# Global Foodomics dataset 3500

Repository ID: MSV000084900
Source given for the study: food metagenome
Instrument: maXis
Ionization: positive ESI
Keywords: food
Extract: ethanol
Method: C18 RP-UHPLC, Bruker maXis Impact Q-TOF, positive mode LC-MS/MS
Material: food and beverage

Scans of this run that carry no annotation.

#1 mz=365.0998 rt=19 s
203.0529 : 1000, 363.0900 : 460, 347.0955 : 360, 187.0573 : 219, 215.0520 : 198, 127.0400 : 195, 218.1026 : 149, 174.9694 : 146, 204.0577 : 125, 163.1247 : 118

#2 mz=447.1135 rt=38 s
261.0389 : 1000, 279.0512 : 773, 237.0401 : 716, 273.0396 : 657, 303.0500 : 503, 249.0379 : 288, 263.0556 : 279, 345.0608 : 245, 287.0554 : 231, 280.0561 : 213

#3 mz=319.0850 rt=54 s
137.0590 : 1000, 131.0490 : 176, 164.0831 : 107, 149.0596 : 66, 132.0545 : 56, 163.0755 : 52, 104.0619 : 47, 133.0654 : 38, 153.0195 : 34, 122.0354 : 31

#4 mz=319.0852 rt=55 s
137.0593 : 1000, 131.0492 : 294, 164.0823 : 236, 149.0603 : 163, 103.0538 : 106, 138.0621 : 77, 163.0762 : 74, 259.0249 : 73, 121.0641 : 44, 132.0563 : 42

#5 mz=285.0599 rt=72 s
153.0181 : 1000, 201.0525 : 258, 135.0450 : 239, 151.0411 : 111, 216.0304 : 97, 143.0517 : 80, 171.0449 : 61, 197.0102 : 57, 144.0525 : 55

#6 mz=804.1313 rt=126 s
277.0338 : 1000, 153.0182 : 534, 278.0373 : 157, 303.0127 : 146, 321.0235 : 60, 154.0219 : 45, 467.0847 : 35, 617.0816 : 34, 279.0374 : 32, 639.0683 : 29

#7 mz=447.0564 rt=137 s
277.0357 : 1000, 259.0273 : 263, 278.0370 : 143, 303.0102 : 103, 313.0349 : 84, 260.0202 : 83, 231.0316 : 77, 331.0132 : 76, 276.0236 : 75, 127.0393 : 65

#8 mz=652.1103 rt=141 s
277.0346 : 1000, 303.0155 : 245, 278.0363 : 188, 487.0502 : 95, 465.0628 : 84, 259.0248 : 71, 153.0224 : 54, 276.9892 : 51, 466.0642 : 37

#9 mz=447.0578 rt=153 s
277.0343 : 1000, 259.0206 : 181, 303.0143 : 174, 276.0222 : 103, 278.0389 : 97, 288.9790 : 84, 127.0402 : 67, 231.0292 : 63, 276.9768 : 61, 275.0146 : 55

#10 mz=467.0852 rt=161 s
153.0181 : 1000, 277.0348 : 227, 303.0121 : 121, 154.0229 : 94, 259.0229 : 68, 271.0576 : 52, 217.0489 : 50, 247.0591 : 41

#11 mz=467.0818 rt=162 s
153.0178 : 1000, 277.0327 : 171, 303.0094 : 119, 154.0193 : 82, 205.0520 : 49, 247.0652 : 32, 271.0597 : 31, 155.0242 : 30, 278.0359 : 28, 331.0161 : 25

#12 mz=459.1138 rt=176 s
321.0601 : 1000, 303.0515 : 790, 291.0493 : 549, 247.0599 : 422, 275.0561 : 352, 153.0179 : 326, 277.0705 : 316, 345.0631 : 314, 273.0386 : 288, 357.0606 : 257

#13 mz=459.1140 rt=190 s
321.0604 : 1000, 303.0503 : 943, 291.0500 : 683, 275.0553 : 371, 345.0602 : 327, 273.0411 : 318, 369.0608 : 260, 247.0611 : 256, 153.0194 : 213, 317.0648 : 212

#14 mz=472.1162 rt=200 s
453.0088 : 1000, 407.0027 : 642, 235.0602 : 538, 287.0193 : 514, 434.9991 : 504, 185.0076 : 300, 302.0057 : 283, 301.0713 : 274, 139.0019 : 260, 205.0488 : 224

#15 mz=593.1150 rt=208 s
473.0717 : 1000, 455.0606 : 743, 427.0670 : 675, 539.0835 : 333, 474.0764 : 294, 409.0574 : 270, 443.0613 : 240, 456.0637 : 185, 219.0304 : 176, 428.0701 : 165

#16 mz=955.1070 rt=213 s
277.0346 : 1000, 153.0181 : 933, 303.0136 : 259, 278.0371 : 163, 471.0221 : 149, 453.0117 : 113, 297.0616 : 108, 467.0822 : 108, 427.0291 : 85, 154.0222 : 77

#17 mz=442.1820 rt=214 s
442.1824 : 1000, 424.1701 : 651, 322.1382 : 340, 406.1641 : 193, 352.1497 : 189, 153.0184 : 173, 112.0857 : 159, 425.1719 : 154, 233.0820 : 152, 407.1463 : 124

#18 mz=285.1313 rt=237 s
285.1315 : 1000, 201.0552 : 191, 135.0450 : 89, 137.0470 : 80, 153.0168 : 69, 143.0457 : 69, 115.0530 : 54

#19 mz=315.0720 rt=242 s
153.0180 : 1000, 302.0422 : 907, 274.0464 : 279, 285.0388 : 243, 303.0458 : 127, 273.0386 : 121, 257.0446 : 118, 246.0520 : 112, 229.0512 : 106, 154.0199 : 78

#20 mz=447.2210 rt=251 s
447.2194 : 1000, 287.0542 : 187, 335.1388 : 127, 336.1429 : 38, 317.0621 : 32, 219.0164 : 31, 301.1592 : 28, 153.0166 : 24, 85.0291 : 21, 185.0119 : 17

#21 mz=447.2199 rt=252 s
447.2206 : 1000, 317.0645 : 342, 287.0572 : 146, 153.0200 : 93, 309.0812 : 52, 335.1408 : 38

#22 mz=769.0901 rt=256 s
153.0178 : 1000, 277.0340 : 207, 303.0150 : 136, 154.0215 : 98, 278.0380 : 36, 447.0546 : 25, 279.0443 : 23, 304.0180 : 23

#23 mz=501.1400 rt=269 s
147.0439 : 1000, 235.0596 : 772, 153.0176 : 280, 338.0373 : 273, 339.0473 : 265, 317.0631 : 213, 236.0628 : 134, 148.0476 : 115, 409.0437 : 103, 119.0482 : 86

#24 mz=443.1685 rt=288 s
443.1682 : 1000, 246.0866 : 139, 177.0560 : 57, 137.0607 : 48, 231.0611 : 47

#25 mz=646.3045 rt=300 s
468.2493 : 1000, 177.0548 : 665, 450.2393 : 313, 234.1121 : 297, 469.2540 : 255, 292.2017 : 155, 322.2137 : 139, 498.2597 : 104, 305.1872 : 98, 145.0284 : 94

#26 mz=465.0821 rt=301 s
465.0821 : 1000, 433.0575 : 389, 405.0256 : 304, 392.0182 : 300, 407.0405 : 160, 393.0241 : 113, 406.0340 : 97, 434.0607 : 77, 415.0486 : 68, 424.0491 : 68

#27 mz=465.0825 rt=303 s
465.0817 : 1000, 193.0861 : 873, 433.0526 : 324, 392.0181 : 307, 405.0193 : 170, 315.0146 : 168, 299.0555 : 161, 434.0569 : 149, 161.0568 : 122, 147.0450 : 112

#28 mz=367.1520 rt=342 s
186.0640 : 1000, 203.0687 : 394, 187.0689 : 126, 107.0479 : 96, 350.1758 : 96, 171.0432 : 78, 279.1238 : 65, 365.1908 : 64, 137.0573 : 54, 278.1214 : 48

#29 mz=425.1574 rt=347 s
425.1576 : 1000, 186.0644 : 359, 137.0588 : 89, 202.0582 : 80, 147.0426 : 49, 295.1261 : 48, 187.0670 : 47, 293.1205 : 44, 163.0708 : 37, 294.1244 : 35

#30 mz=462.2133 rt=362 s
297.1122 : 1000, 293.1174 : 948, 353.1382 : 707, 265.0866 : 667, 325.1437 : 613, 161.0595 : 582, 261.0923 : 293, 385.1632 : 286, 294.1207 : 271, 137.0598 : 239
